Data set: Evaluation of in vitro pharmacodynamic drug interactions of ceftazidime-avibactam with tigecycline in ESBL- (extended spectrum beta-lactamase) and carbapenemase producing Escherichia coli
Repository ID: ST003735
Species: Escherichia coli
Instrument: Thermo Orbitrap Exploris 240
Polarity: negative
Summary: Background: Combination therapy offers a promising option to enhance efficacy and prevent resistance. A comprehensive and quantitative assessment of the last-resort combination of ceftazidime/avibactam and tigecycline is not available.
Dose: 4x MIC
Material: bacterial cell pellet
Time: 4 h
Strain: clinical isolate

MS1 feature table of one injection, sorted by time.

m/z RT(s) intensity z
232.9249 901 1.5e5 -
278.0007 902 2.1e5 -
155.0019 903 7.2e5 -
83.0251 903 4.2e5 -
288.9091 903 1.1e5 -
313.9312 904 2.6e5 -
286.9121 904 2.6e5 -
442.6514 904 7.0e4 2
61.0206 904 6.9e4 -
235.9538 904 2.2e5 -
66.1855 905 3.0e5 -
61.0182 905 2.1e6 -
155.0019 905 7.8e5 -
66.2413 905 1.3e5 -
141.0171 906 1.8e6 -
165.0195 906 3.6e5 -
112.9374 906 7.3e4 -
133.9919 907 1.1e5 -
637.1245 907 1.4e5 -
191.0199 908 1.1e6 -
66.1855 908 6.0e5 -
119.0171 909 2.1e5 -
644.6098 909 1.0e5 1
614.6410 909 7.9e5 2
134.8948 909 6.1e5 -
66.2412 909 3.3e5 -
205.0355 910 7.9e5 1
66.1855 910 7.2e5 -
617.6453 910 4.7e5 2
89.0245 910 3.7e5 -
236.9881 910 2.6e5 -
111.0089 910 7.2e4 -
606.6545 910 1.6e6 2
83.0251 910 5.5e5 -
625.6320 910 4.6e5 2
306.0767 910 2.9e5 1
106.0412 910 2.1e5 -
633.6189 910 1.4e5 2
192.0233 910 9.8e4 -
91.0303 910 9.1e4 -
647.6143 910 7.8e4 2
173.0093 910 7.5e4 -
155.0019 911 7.5e5 -
636.6230 911 2.2e5 1
136.8918 911 2.2e5 -
628.6363 911 1.9e5 2
129.0195 911 1.7e5 -
158.9393 911 1.2e5 -
85.0296 911 9.6e4 -
655.6420 911 8.3e4 -
645.1111 911 7.8e4 2
220.9711 912 1.7e5 -
179.0383 912 1.7e5 -
844.7225 912 1.0e5 1
222.9682 912 7.3e4 -
73.0296 913 5.0e5 -
61.0183 914 2.1e6 -
247.9901 914 8.8e4 -
61.0181 915 1.9e6 -
155.0019 919 7.3e5 -
146.9661 919 7.1e5 -
141.0171 919 1.8e6 -
61.0183 920 1.9e6 -
156.9910 920 3.6e5 -
61.0181 921 1.9e6 -
141.0171 922 1.8e6 -
146.9661 922 6.2e5 -
89.0245 922 3.4e5 -
61.0182 922 1.8e6 -
61.0182 925 1.9e6 -
83.0251 925 4.0e5 -
156.9910 928 3.3e5 -
179.0383 928 1.4e5 -
159.8941 928 8.9e4 -
438.5845 929 1.4e5 2
156.8950 929 8.4e4 -
242.8729 929 7.7e4 -
240.8710 929 2.2e5 -
237.8714 929 1.4e5 -
234.8723 929 1.2e5 -
160.8929 929 9.7e4 -
239.8717 929 8.1e4 -
236.8706 929 7.2e4 -
162.8937 930 1.6e5 -
238.8703 930 1.5e5 -
61.0182 932 1.9e6 -
141.0171 934 1.8e6 -
141.0171 937 1.8e6 -
156.9911 937 3.8e5 -
382.5511 937 2.2e5 2
481.9777 937 9.7e4 -
433.0607 938 1.1e5 -
61.0182 939 1.9e6 -
432.5590 940 3.1e5 -
61.0182 941 1.9e6 -
141.0171 943 1.7e6 -
179.0384 943 1.5e5 -
89.0245 944 3.6e5 -
61.0182 945 1.9e6 -
133.0144 946 1.3e6 -
155.0019 946 7.1e5 -
156.9911 946 3.7e5 -
141.0171 946 1.8e6 -
524.6266 946 3.2e5 2
61.9890 946 1.6e5 -
61.0182 947 1.8e6 -
155.0019 949 7.6e5 -
252.9788 949 1.5e5 -
668.1651 949 9.8e4 3
156.9911 950 3.4e5 -
250.9818 951 3.9e5 -
278.0007 951 2.4e5 -
355.9785 951 1.0e5 -
141.0171 952 1.7e6 -
61.0182 954 1.8e6 -
155.0019 955 7.3e5 -
141.0171 956 1.8e6 -
61.0182 957 1.8e6 -
156.9911 957 3.8e5 -
141.0171 958 1.8e6 -
521.9837 960 8.2e4 -
106.0412 960 8.5e4 -
156.9911 964 3.8e5 -
83.0252 967 4.4e5 -
89.0245 967 3.8e5 -
61.0182 971 1.9e6 -
328.9593 973 8.5e4 -
60.0186 974 8.5e4 -
73.0296 975 4.0e5 -
338.9893 975 1.0e5 -
179.0384 977 1.5e5 -
156.9911 978 3.2e5 -
133.0144 979 1.5e6 -
96.9698 979 1.8e5 -
61.0182 979 1.8e6 -
106.0412 979 2.2e5 -
205.0356 979 1.2e5 -
141.0171 982 1.5e6 -
89.0245 982 3.7e5 -
134.8948 982 2.5e5 -
133.0144 983 1.5e6 -
179.0384 983 1.4e5 -
535.0848 984 1.4e5 -
209.9344 984 8.2e4 -
210.9318 985 3.2e5 -
134.8948 985 2.5e5 -
208.9348 986 7.9e5 -
286.9122 986 3.8e5 -
89.0245 987 3.7e5 -
288.9092 987 1.7e5 -
116.9287 988 5.7e5 -
191.0200 989 2.1e5 -
155.0020 989 8.5e5 -
73.0296 990 4.4e5 -
155.0019 992 8.3e5 -
83.0252 992 5.7e5 -
106.0412 992 2.7e5 -
91.0303 993 9.8e4 -
179.0384 994 1.5e5 -
73.0296 994 4.5e5 -
156.9911 995 2.8e5 -
61.0182 996 1.9e6 -
73.0296 996 4.3e5 -
391.9090 997 9.1e4 -
350.8612 998 9.7e4 -
89.0246 999 3.3e5 -
119.0172 1000 2.1e5 -
61.0182 1000 1.9e6 -
155.0020 1002 8.7e5 -
272.8834 1002 5.8e5 -
273.8833 1002 1.3e5 -
116.9287 1002 6.6e5 -
314.9307 1003 1.5e5 -
141.0171 1004 1.4e6 -
61.0182 1005 1.9e6 -
73.0296 1006 4.6e5 -
156.9911 1006 3.0e5 -
61.0182 1007 1.8e6 -
83.0252 1008 4.4e5 -
61.0182 1009 1.9e6 -
313.9312 1009 3.8e5 -
106.0412 1009 2.0e5 -
179.0384 1009 1.5e5 -
73.0296 1010 4.4e5 -
89.0245 1010 3.6e5 -
61.0182 1012 1.9e6 -
155.0020 1014 8.4e5 -
91.0303 1015 9.9e4 -
141.0171 1015 1.4e6 -
116.9287 1016 6.4e5 -
73.0296 1016 4.6e5 -
89.0245 1019 3.7e5 -
106.0412 1019 2.2e5 -
61.0182 1019 1.9e6 -
73.0296 1020 4.5e5 -
116.9287 1024 5.8e5 -
179.0384 1024 1.6e5 -
61.0182 1025 1.9e6 -
141.0171 1025 1.4e6 -
65.0146 1026 2.6e5 -
194.9061 1027 2.0e6 -
61.0182 1027 1.8e6 -
73.0296 1027 4.7e5 -
61.0182 1029 1.8e6 -
194.9061 1030 2.0e6 -
156.9911 1031 3.0e5 -
73.0296 1032 4.3e5 -
61.0182 1033 1.9e6 -
73.0296 1034 4.6e5 -
83.0252 1036 4.4e5 -
61.0182 1037 1.9e6 -
141.0171 1037 1.3e6 -
89.0245 1038 3.8e5 -
96.9698 1038 1.4e5 -
61.0182 1042 1.9e6 -
94.9807 1042 1.4e5 -
61.0182 1044 1.9e6 -
156.9911 1045 2.9e5 -
141.0171 1045 1.4e6 -
166.9840 1047 2.4e5 -
173.9578 1047 9.0e4 -
203.0233 1051 1.4e5 -
283.0286 1052 7.0e4 -
116.9287 1052 4.4e5 -
61.0182 1054 1.9e6 -
156.9911 1054 2.9e5 -
141.0171 1056 1.4e6 -
201.0257 1056 1.1e6 -
61.0182 1057 1.9e6 -
89.0245 1057 4.0e5 -
172.9581 1058 9.6e5 -
202.0292 1058 7.2e4 -
155.0019 1060 9.1e5 -
83.0252 1061 4.9e5 -
116.9287 1061 4.6e5 -
61.0182 1062 1.9e6 -
179.0383 1062 1.6e5 -
202.0265 1062 1.2e5 -
232.9249 1064 2.8e5 -
61.0182 1065 1.9e6 -
89.0245 1065 3.8e5 -
141.0171 1065 1.4e6 -
83.0252 1065 4.8e5 -
156.9911 1065 3.0e5 -
155.0019 1067 8.7e5 -
91.0303 1067 1.1e5 -
156.9910 1072 2.6e5 -
116.9726 1072 8.6e4 -
155.0019 1072 8.7e5 -
60.0196 1074 6.9e4 -
83.0251 1074 5.7e5 -
156.9911 1074 2.7e5 -
155.0019 1078 8.8e5 -
146.9661 1078 4.6e5 -
61.0182 1079 1.9e6 -
155.0019 1080 8.5e5 -
89.0245 1080 3.0e5 -
65.0146 1081 3.0e5 -
156.9911 1083 2.4e5 -
141.0171 1084 1.1e6 -
155.0019 1084 8.9e5 -
119.0171 1084 2.0e5 -
83.0252 1084 4.3e5 -
61.0182 1086 2.0e6 -
146.9661 1086 4.6e5 -
61.0182 1087 1.9e6 -
61.0182 1090 1.9e6 -
83.0252 1091 6.0e5 -
106.0412 1091 5.9e5 1
65.0146 1091 3.3e5 -
60.0181 1092 7.6e4 -
155.0019 1094 9.0e5 -
116.9287 1094 5.1e5 -
167.8369 1094 1.6e5 -
65.0146 1094 2.8e5 -
235.9538 1094 2.1e5 -
106.0412 1095 7.0e5 -
107.0365 1095 7.8e4 -
141.0171 1097 8.7e5 -
61.0182 1100 2.0e6 -
119.0171 1100 2.3e5 -
116.9287 1102 5.5e5 -
106.0412 1102 5.3e5 -
65.0146 1102 3.5e5 -
167.8369 1102 2.5e5 -
61.0181 1103 2.0e6 -
169.8339 1103 2.2e5 -
116.9287 1105 6.0e5 -
73.0296 1105 5.9e5 -
155.0019 1106 8.5e5 -
171.8320 1107 8.6e4 -
61.0182 1110 2.0e6 -
116.9287 1110 6.6e5 -
65.0146 1110 3.5e5 -
179.0383 1110 1.8e5 -
171.8319 1110 8.9e4 -
83.0252 1111 4.5e5 -
73.0296 1114 6.1e5 -
146.9661 1115 3.5e5 -
116.9287 1116 6.6e5 -
65.0145 1116 2.9e5 -
167.8369 1116 2.7e5 -
61.0181 1116 2.0e6 -
106.0412 1116 8.1e5 -
83.0251 1117 6.3e5 -
145.0522 1117 1.5e5 -
132.0569 1117 1.4e5 -
163.0628 1117 1.0e5 -
148.0519 1117 9.1e4 -
118.0412 1117 8.2e4 -
171.8320 1119 9.8e4 -
119.0171 1120 2.6e5 -
83.0252 1120 3.6e5 1
146.9661 1120 3.5e5 -
167.8369 1120 2.6e5 -
83.0251 1121 1.2e6 1
65.0146 1121 1.1e6 -
109.0408 1121 7.4e5 1
91.0302 1121 5.0e5 -
107.0364 1121 4.6e5 -
68.0142 1121 4.0e5 -
132.0569 1121 3.6e5 -
145.0521 1121 3.4e5 -
107.0445 1121 2.8e5 -
92.0255 1121 2.7e5 -
124.0518 1121 2.6e5 -
130.0412 1121 2.4e5 -
163.0627 1121 2.3e5 -
157.0522 1121 2.1e5 -
120.0568 1121 2.0e5 -
159.0678 1121 1.9e5 -
171.0679 1121 1.9e5 -
148.0518 1121 1.8e5 -
136.0518 1121 1.6e5 -
85.9997 1121 1.6e5 -
118.0412 1121 1.6e5 -
82.0299 1121 1.6e5 -
131.0365 1121 1.5e5 -
186.0788 1121 1.5e5 -
123.0565 1121 1.5e5 -
133.0521 1121 1.4e5 -
121.0521 1121 1.4e5 -
105.0459 1121 1.4e5 -
65.9986 1121 1.3e5 -
122.0361 1121 1.3e5 -
147.0678 1121 1.2e5 -
97.0408 1121 1.2e5 -
150.0675 1121 1.2e5 -
95.0252 1121 1.1e5 -
134.0361 1121 1.1e5 -
67.0302 1121 1.0e5 -
66.0098 1121 1.0e5 -
107.0252 1121 1.0e5 -
175.0627 1121 9.8e4 -
144.0569 1121 9.3e4 -
116.0256 1121 8.7e4 -
110.0361 1121 8.6e4 -
134.0725 1121 8.4e4 -
108.0204 1121 8.1e4 -
138.0674 1121 8.1e4 -
173.0835 1121 7.7e4 -
198.0787 1121 7.7e4 -
172.0631 1121 7.2e4 -
104.0256 1121 7.2e4 -
149.0470 1121 7.0e4 -
155.0019 1123 8.6e5 -
171.8320 1123 1.0e5 -
141.0171 1124 6.7e5 -
61.0181 1125 2.0e6 -
155.0019 1126 8.4e5 -
146.9661 1126 3.8e5 -
116.9287 1127 6.3e5 -
61.0182 1127 2.0e6 -
65.0146 1128 4.3e5 -
94.9807 1128 2.8e5 -
107.0364 1129 2.2e5 -
132.0569 1129 1.6e5 -
145.0522 1129 1.5e5 -
136.0518 1129 9.1e4 -
61.0181 1130 2.0e6 -
106.0412 1130 2.0e6 -
73.0296 1130 6.7e5 -
167.8369 1131 2.8e5 -
714.5023 1131 7.3e4 -
61.0182 1132 1.9e6 -
85.0296 1132 1.5e5 -
119.0171 1132 3.0e5 -
106.0411 1134 2.0e6 1
83.0251 1134 8.2e5 -
109.0409 1134 3.2e5 -
107.0364 1134 2.5e5 -
132.0569 1134 2.1e5 -
124.0518 1134 1.5e5 -
120.0569 1134 1.4e5 -
130.0412 1134 1.3e5 -
118.0412 1134 1.1e5 -
82.0299 1134 9.6e4 -
123.0565 1134 8.1e4 -
110.0361 1134 7.5e4 -
136.0518 1134 7.4e4 -
